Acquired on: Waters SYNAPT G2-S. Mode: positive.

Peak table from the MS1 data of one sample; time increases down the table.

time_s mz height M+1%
839 769.540 8.1e2 -
839 884.702 5.9e2 -
839 533.420 5.9e2 -
839 517.388 5.6e2 -
843 109.077 1.6e3 -
843 576.508 1.2e3 -
843 340.293 9.6e2 -
843 844.610 9.0e2 -
843 831.572 7.9e2 -
843 989.699 7.3e2 -
843 813.598 6.5e2 -
843 911.732 5.8e2 -
843 731.513 5.6e2 -
843 999.695 5.4e2 -
845 967.705 1.3e3 77
845 841.611 1.0e3 -
845 963.668 8.3e2 -
845 897.645 8.1e2 -
845 695.537 6.5e2 -
845 948.693 5.6e2 -
845 531.407 5.2e2 -
845 858.649 5.2e2 -
847 632.635 2.2e4 -
847 493.387 1.2e3 -
847 811.588 1.1e3 -
847 975.693 8.5e2 -
847 611.185 8.3e2 -
847 875.622 8.1e2 -
847 664.537 6.9e2 -
847 825.630 6.7e2 -
847 752.640 6.7e2 -
847 966.712 6.1e2 -
847 947.677 5.9e2 -
847 912.645 5.3e2 -
849 745.539 2.3e3 48
849 604.538 2.2e3 -
849 757.542 2.1e3 -
849 957.678 1.8e3 -
849 787.584 1.7e3 -
849 607.470 1.3e3 -
849 771.557 1.3e3 -
849 721.538 1.2e3 -
849 956.669 1.2e3 -
849 843.597 1.1e3 -
849 787.548 1.1e3 -
849 775.574 1.1e3 -
849 985.715 8.4e2 -
849 717.503 7.9e2 -
849 718.522 7.5e2 -
849 722.554 7.1e2 -
849 111.080 6.1e2 -
851 339.290 3.6e3 -
851 635.490 1.9e3 33
851 773.569 1.9e3 -
851 719.521 1.7e3 -
851 815.568 1.6e3 -
851 919.685 1.4e3 -
851 684.203 1.2e3 -
851 965.695 1.1e3 -
851 803.580 9.9e2 -
851 820.670 9.2e2 61
851 922.678 8.9e2 -
851 859.606 8.4e2 -
851 953.658 8.0e2 -
851 991.714 7.7e2 -
851 726.625 6.7e2 -
851 867.610 6.6e2 -
851 816.582 6.3e2 -
851 862.624 5.4e2 -
851 823.605 5.3e2 -
853 719.534 2.6e3 -
853 937.656 1.6e3 -
853 814.567 1.4e3 -
853 645.543 1.4e3 -
853 773.580 1.4e3 -
853 783.555 1.3e3 -
853 944.691 1.0e3 -
853 724.610 9.8e2 62
853 949.707 8.9e2 -
853 589.483 8.2e2 -
853 757.520 7.6e2 -
853 505.389 7.5e2 -
853 798.592 7.1e2 -
853 826.623 7.0e2 -
853 691.513 6.7e2 -
853 771.517 6.7e2 -
853 755.581 5.9e2 -
853 766.654 5.9e2 -
853 799.543 5.7e2 -
853 885.714 5.5e2 -
853 675.529 5.5e2 -
853 869.723 5.3e2 -
856 705.508 1.2e3 -
856 610.185 1.1e3 -
856 708.564 1.1e3 -
856 663.453 8.1e2 -
856 982.688 8.0e2 75
856 869.633 6.6e2 -
858 633.486 1.0e4 46
858 688.601 7.6e3 56
